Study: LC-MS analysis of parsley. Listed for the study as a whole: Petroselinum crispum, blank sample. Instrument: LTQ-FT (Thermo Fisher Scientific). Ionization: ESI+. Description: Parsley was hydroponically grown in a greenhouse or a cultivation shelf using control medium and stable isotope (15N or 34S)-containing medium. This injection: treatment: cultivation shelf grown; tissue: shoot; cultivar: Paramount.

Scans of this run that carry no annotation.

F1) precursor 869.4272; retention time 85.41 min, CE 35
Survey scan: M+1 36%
439.427 16
460.069 9
489.300 10
504.312 8
526.886 10
543.831 9
557.538 21
574.335 15
591.530 14
596.785 9
605.065 10
607.407 10
609.318 8
626.719 13
641.162 14
643.623 11
669.578 8
696.876 22
697.536 100
716.690 8
737.407 20
743.501 17
755.592 12
774.957 10
779.524 17
797.548 11
805.529 12
806.534 10
821.847 9
824.106 14
825.539 11
833.526 19
846.277 9
850.400 14
851.566 68
860.709 18

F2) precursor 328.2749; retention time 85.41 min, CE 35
128.838 5
214.204 6
249.201 7
250.215 7
269.184 5
282.293 5
309.259 23
310.279 100

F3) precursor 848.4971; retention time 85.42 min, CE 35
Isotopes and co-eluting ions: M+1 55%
359.352 10
369.440 10
373.193 13
462.316 10
479.168 17
489.412 35
491.383 14
504.539 23
507.527 45
522.951 13
567.310 9
571.196 20
583.205 11
591.706 9
597.574 11
622.619 100
623.696 61
633.363 15
634.468 29
663.482 18
690.825 12
717.601 15
721.725 28
737.571 9
749.603 9
765.552 10
789.376 13
791.729 22
803.606 53
805.438 14
808.299 11
812.999 30
826.494 13
830.773 49
831.584 98
832.451 13

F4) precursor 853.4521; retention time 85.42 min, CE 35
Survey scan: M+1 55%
519.340 5
575.348 27
681.480 100
682.522 6
691.457 8

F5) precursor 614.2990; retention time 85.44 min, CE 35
281.222 11
299.235 8
307.087 9
309.052 10
335.257 17
337.755 8
368.336 13
393.243 8
423.279 9
428.261 25
431.473 15
435.403 16
454.952 15
468.784 9
489.043 17
515.357 10
522.159 11
525.370 13
537.609 12
538.840 9
540.431 12
541.401 13
542.354 15
554.577 10
556.287 16
560.408 13
568.400 27
570.786 11
572.104 26
578.487 9
581.657 12
582.538 14
583.497 9
595.452 68
596.528 100
597.409 17

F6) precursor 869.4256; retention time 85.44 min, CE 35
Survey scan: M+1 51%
335.047 14
360.246 14
391.060 10
455.285 14
461.228 17
467.168 10
477.141 12
569.370 17
573.186 11
591.399 37
610.678 16
625.291 11
627.937 12
655.664 22
657.314 16
681.361 13
685.681 42
687.150 11
697.381 56
707.640 36
719.891 16
734.528 15
737.621 14
749.724 14
752.544 22
787.463 15
799.718 11
820.652 29
824.111 19
824.879 34
833.569 36
836.653 25
841.231 11
850.672 29
851.636 100
857.206 10

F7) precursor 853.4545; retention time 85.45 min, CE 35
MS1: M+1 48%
519.443 7
575.355 23
681.481 100
691.499 8

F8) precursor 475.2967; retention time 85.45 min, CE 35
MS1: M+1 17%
271.197 5
363.251 28
419.147 100
457.384 10

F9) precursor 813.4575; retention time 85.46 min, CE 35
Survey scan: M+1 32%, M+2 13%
257.255 8
369.432 32
416.027 8
505.465 17
506.486 23
514.031 9
522.323 12
523.706 11
533.229 20
551.044 12
551.652 31
554.428 15
558.748 10
597.330 8
620.329 14
652.601 32
666.811 15
672.199 16
673.634 40
674.374 15
679.678 9
681.085 12
703.337 8
710.760 23
718.377 13
730.624 12
731.589 17
739.796 11
749.886 23
768.289 25
770.329 14
778.395 20
782.437 66
790.571 15
796.080 52
796.687 100

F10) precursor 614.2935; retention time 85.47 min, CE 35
223.278 12
227.019 8
287.284 8
293.155 14
301.303 14
321.681 10
324.150 8
335.301 16
336.320 15
349.208 18
385.375 13
396.921 18
398.355 7
435.325 11
443.325 18
463.135 7
489.397 7
529.193 11
551.169 12
556.696 9
557.679 10
567.376 7
568.592 29
569.578 7
570.508 16
571.269 7
572.989 7
577.547 20
580.163 8
583.415 15
584.456 7
595.412 100
596.398 59
597.570 8
604.316 12
605.356 7

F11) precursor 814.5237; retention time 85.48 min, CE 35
411.919 20
415.098 7
445.184 11
505.468 52
513.427 8
519.775 10
533.506 9
544.407 10
551.177 13
558.506 25
588.605 48
611.616 7
618.751 9
643.588 12
650.556 13
652.251 7
673.723 14
679.408 12
689.750 12
695.796 9
698.458 8
699.808 34
701.670 17
711.690 9
727.664 11
739.669 7
749.265 17
751.418 9
756.345 17
760.055 23
767.900 21
768.912 15
770.226 11
778.172 12
783.698 18
796.322 100

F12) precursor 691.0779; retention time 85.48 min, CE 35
261.248 14
288.047 27
292.316 27
306.203 26
311.665 20
327.246 16
352.341 27
359.348 24
409.799 16
410.692 25
420.258 41
447.432 15
453.231 21
485.369 54
502.962 16
505.388 15
519.556 20
529.515 83
540.369 25
541.203 15
562.680 14
564.432 21
573.880 23
589.997 22
603.440 19
608.337 16
618.531 40
623.489 17
628.690 15
629.449 40
631.781 74
633.340 20
655.732 30
659.545 47
672.484 100
673.428 61

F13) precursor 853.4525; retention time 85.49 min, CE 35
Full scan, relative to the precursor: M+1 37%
519.482 5
575.347 31
681.490 100
682.609 6
691.475 7

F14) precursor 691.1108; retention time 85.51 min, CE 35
222.126 7
247.237 12
270.095 6
288.167 9
330.252 6
344.046 7
355.257 6
367.406 11
383.291 13
395.155 13
402.284 8
420.096 10
457.312 7
473.345 7
519.506 14
528.605 16
529.603 25
542.583 7
556.219 7
562.759 22
565.443 15
577.732 11
587.344 7
595.355 6
602.242 6
609.243 13
611.766 8
618.552 7
626.401 12
631.948 9
633.543 7
645.304 12
647.059 7
660.783 11
672.306 87
673.357 100

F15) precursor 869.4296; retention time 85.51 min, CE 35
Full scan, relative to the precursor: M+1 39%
313.183 13
426.495 18
461.024 11
521.315 33
562.811 10
588.385 13
590.140 12
591.286 17
599.442 13
604.119 8
617.694 19
655.506 28
685.365 8
697.497 100
706.288 14
707.374 8
715.408 13
717.444 12
725.692 8
735.576 10
745.270 11
783.428 13
806.393 9
807.403 9
808.984 15
810.320 11
814.610 12
823.646 14
832.172 18
833.390 26
837.546 22
841.721 8
850.463 51
851.315 44
853.482 17
855.995 30

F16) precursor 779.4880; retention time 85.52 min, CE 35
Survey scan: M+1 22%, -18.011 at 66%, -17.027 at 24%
295.158 17
369.322 12
391.156 15
413.099 19
417.219 28
447.803 23
449.205 23
449.819 12
486.827 37
494.723 19
505.182 26
529.127 12
535.278 17
547.337 12
549.439 18
557.376 11
559.475 16
564.118 23
587.533 10
607.387 38
613.383 35
624.804 11
635.311 12
636.572 13
645.420 19
661.254 28
715.226 11
733.313 27
743.294 13
744.366 38
746.456 11
756.556 68
761.430 100
762.953 18
764.028 11
770.320 11

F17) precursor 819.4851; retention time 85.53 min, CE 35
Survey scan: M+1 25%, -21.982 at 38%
351.259 15
491.416 100
492.501 6
569.481 84
630.626 4
657.579 5
749.600 4
783.152 4
801.276 11

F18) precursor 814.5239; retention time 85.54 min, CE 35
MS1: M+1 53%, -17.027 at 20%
360.340 37
406.459 32
413.737 30
455.542 19
505.270 40
523.316 55
533.317 22
534.937 28
536.322 20
551.428 32
574.516 22
611.777 31
622.807 23
627.486 27
634.953 19
642.010 18
651.370 29
673.381 20
681.339 26
687.299 19
696.656 33
701.433 20
725.628 24
729.569 18
738.894 30
741.624 42
743.626 23
751.636 29
758.669 22
768.583 39
774.325 39
778.759 38
782.507 100
795.942 94
796.661 92
797.742 37

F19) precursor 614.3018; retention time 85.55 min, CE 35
262.744 11
264.107 13
303.265 11
349.212 20
379.405 10
396.975 11
418.435 11
426.353 15
431.402 16
444.253 28
447.525 11
471.387 13
475.367 13
513.391 11
515.187 26
516.737 16
518.343 12
521.236 17
550.981 12
553.316 13
554.477 13
555.412 16
558.455 10
559.723 15
563.771 16
567.374 29
568.307 21
570.704 34
577.616 22
580.261 14
584.386 23
590.562 14
595.402 98
596.351 100
597.313 50
605.457 14

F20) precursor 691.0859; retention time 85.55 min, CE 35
240.086 9
288.007 10
309.195 9
311.199 10
321.066 8
360.252 11
361.254 12
363.441 8
383.135 11
421.143 17
425.362 12
429.374 12
436.777 11
449.331 15
477.462 17
488.935 21
502.251 17
528.706 15
529.424 50
535.417 14
539.211 9
540.355 11
543.320 8
549.244 12
591.343 9
606.289 11
616.717 10
619.416 10
626.815 8
629.424 11
632.443 22
636.347 9
646.372 11
671.823 25
672.538 100
673.557 57

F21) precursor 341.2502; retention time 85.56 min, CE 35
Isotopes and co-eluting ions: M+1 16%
135.112 6
145.134 9
163.094 13
164.990 5
187.067 4
203.173 6
209.070 7
221.175 37
247.274 4
263.178 18
269.197 6
287.245 7
301.238 5
307.328 10
314.352 9
324.290 34
325.362 100

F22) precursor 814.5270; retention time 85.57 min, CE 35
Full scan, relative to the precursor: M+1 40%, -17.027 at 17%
271.038 24
325.210 19
325.908 25
349.971 23
428.794 16
503.658 17
505.444 64
523.528 17
550.112 18
551.484 18
560.183 30
565.527 20
601.602 20
631.370 32
636.344 18
638.500 20
641.331 18
643.917 19
661.763 27
670.460 23
671.428 23
672.567 16
673.682 100
687.862 58
703.964 24
713.630 19
714.729 20
729.591 36
737.480 19
742.294 19
743.464 28
758.377 16
778.283 26
782.340 70
796.340 93
797.392 52

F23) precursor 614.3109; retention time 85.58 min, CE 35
237.146 10
277.202 12
289.002 9
295.302 9
311.155 15
314.335 15
325.223 11
335.077 10
347.816 10
366.402 15
396.921 12
399.385 11
425.365 9
435.509 26
467.668 10
486.485 13
490.346 8
509.350 11
521.263 10
523.441 16
525.320 14
526.880 17
539.315 18
540.137 12
542.372 24
545.486 10
555.446 19
567.948 11
568.676 12
571.565 9
573.187 12
586.520 21
595.420 100
596.487 78
597.437 16
599.250 24

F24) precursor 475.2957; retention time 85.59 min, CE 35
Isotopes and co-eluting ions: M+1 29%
363.214 32
419.149 100
457.243 7

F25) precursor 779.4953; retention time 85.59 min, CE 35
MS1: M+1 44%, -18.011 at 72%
270.995 13
443.444 19
451.543 13
454.789 11
463.060 14
492.974 15
510.374 20
513.706 14
523.719 11
533.523 20
591.694 18
592.792 24
609.362 15
612.550 36
617.182 31
634.018 22
645.186 23
646.533 16
649.375 19
691.393 15
701.775 11
705.477 47
714.504 12
719.119 12
721.345 15
729.992 36
733.640 27
734.666 14
735.402 12
743.963 18
747.358 19
751.587 13
761.128 100
761.958 84
762.611 36
765.225 28

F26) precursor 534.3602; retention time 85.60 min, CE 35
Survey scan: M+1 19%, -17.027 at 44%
237.068 4
265.209 4
285.071 7
305.260 5
323.281 4
334.208 4
342.375 4
355.219 15
395.860 5
405.696 4
436.312 4
444.655 6
449.157 6
463.360 7
463.966 12
465.171 5
473.423 7
484.209 9
488.548 8
499.248 41
515.380 10
516.296 100
517.158 22
524.805 6

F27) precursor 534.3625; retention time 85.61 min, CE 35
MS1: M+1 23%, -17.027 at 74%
218.223 6
228.175 8
236.292 7
251.213 10
282.181 12
291.129 8
292.123 7
315.190 15
337.324 8
353.204 6
355.296 50
361.685 15
375.803 9
383.473 11
398.114 22
400.791 11
419.497 9
432.219 9
442.319 8
446.264 7
449.328 10
464.218 12
474.228 13
476.683 14
488.185 12
489.420 34
495.525 6
498.478 19
499.479 87
506.380 17
509.830 9
511.875 13
516.318 100
517.222 50
520.093 24
525.091 11

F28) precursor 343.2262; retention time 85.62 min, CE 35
135.055 5
145.023 10
151.123 5
163.068 12
165.076 6
173.000 4
203.119 5
207.044 5
209.037 11
221.183 45
247.241 4
259.252 5
263.245 20
269.255 8
286.273 4
287.251 12
307.229 12
314.379 10
324.296 37
325.259 100

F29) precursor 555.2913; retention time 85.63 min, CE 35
284.254 4
319.242 5
359.344 5
425.345 8
481.887 10
509.326 5
520.051 6
536.585 100
537.524 44

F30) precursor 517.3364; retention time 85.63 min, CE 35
185.167 5
191.060 5
197.200 4
223.215 6
273.235 10
277.119 4
281.235 4
282.281 5
297.284 6
323.152 4
329.251 6
333.409 7
337.182 4
343.040 4
351.211 12
369.237 4
375.181 6
383.205 8
389.343 5
407.498 11
408.876 4
425.402 27
436.307 7
443.474 8
457.306 6
458.086 6
461.387 5
470.970 11
473.317 12
481.300 13
494.537 6
498.432 11
499.471 100
503.315 5
507.702 5

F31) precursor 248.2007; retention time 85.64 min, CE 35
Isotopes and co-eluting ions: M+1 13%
104.960 48
121.998 100

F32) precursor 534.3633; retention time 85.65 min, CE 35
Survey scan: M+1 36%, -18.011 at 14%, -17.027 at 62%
183.927 5
278.150 6
308.110 4
309.059 4
326.347 5
335.296 8
337.214 5
355.169 23
377.385 7
380.403 9
394.445 5
395.216 7
396.176 7
396.974 5
399.819 8
403.778 7
437.351 5
443.011 9
454.243 6
457.274 6
462.524 7
464.014 5
473.459 10
474.836 5
475.708 6
489.144 12
490.539 5
498.123 16
499.405 54
515.398 28
516.330 100
516.976 23
524.626 4
525.324 8

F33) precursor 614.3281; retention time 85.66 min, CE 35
210.180 6
347.006 19
355.208 7
359.270 8
372.274 8
406.670 10
417.447 8
439.227 6
441.721 6
447.316 9
472.257 8
481.447 7
488.753 12
513.310 11
514.141 9
515.430 6
525.537 8
528.740 11
537.675 6
541.236 7
544.542 7
545.604 21
546.537 22
553.582 16
565.567 11
567.840 31
568.613 27
569.441 11
570.362 7
575.482 7
577.395 32
578.300 6
583.444 7
585.706 10
595.443 100
596.453 66

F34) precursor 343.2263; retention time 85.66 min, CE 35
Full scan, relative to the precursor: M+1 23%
105.077 4
134.978 5
144.993 13
147.081 4
161.173 5
163.021 18
165.084 9
179.010 5
191.117 6
203.195 9
207.131 5
209.182 12
221.176 57
223.153 5
233.157 5
251.240 4
259.147 6
263.216 27
269.208 9
287.279 16
301.270 5
307.264 11
324.394 53
325.282 100

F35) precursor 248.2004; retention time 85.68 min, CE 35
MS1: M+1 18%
105.039 45
121.992 100

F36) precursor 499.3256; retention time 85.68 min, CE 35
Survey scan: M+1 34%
175.226 5
245.285 10
261.096 6
263.319 19
305.248 11
311.293 5
317.266 7
329.207 9
333.277 8
335.310 6
337.307 100
343.420 5
349.189 6
353.391 9
365.202 6
371.391 21
389.401 12
407.380 9
427.325 12
445.386 33
463.419 29
481.321 53

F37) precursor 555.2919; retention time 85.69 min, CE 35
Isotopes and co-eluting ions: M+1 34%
293.204 4
379.219 5
389.406 4
439.371 4
481.508 5
495.517 4
519.534 8
536.590 100
537.598 46

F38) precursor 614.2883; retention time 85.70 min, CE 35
335.345 10
351.407 17
357.399 8
365.451 8
386.233 10
403.046 8
418.418 21
433.360 11
435.210 10
469.181 8
479.086 21
482.170 11
489.351 8
499.443 11
510.662 22
511.479 8
530.319 13
539.565 11
540.503 13
545.474 35
547.246 12
553.610 10
555.797 24
556.441 13
567.046 45
567.785 9
568.392 33
569.530 9
572.209 8
578.456 8
579.323 9
581.661 12
582.611 18
595.503 100
596.469 75
606.480 11

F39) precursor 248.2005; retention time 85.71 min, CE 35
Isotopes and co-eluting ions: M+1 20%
104.991 47
122.022 100

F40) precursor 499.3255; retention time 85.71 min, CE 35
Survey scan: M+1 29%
183.100 4
245.246 9
261.296 5
263.292 14
303.278 4
305.329 7
329.310 12
335.310 9
337.367 100
343.308 5
347.391 8
353.317 13
371.425 20
389.388 7
407.420 8
445.415 40
463.374 31
480.718 5
481.383 41
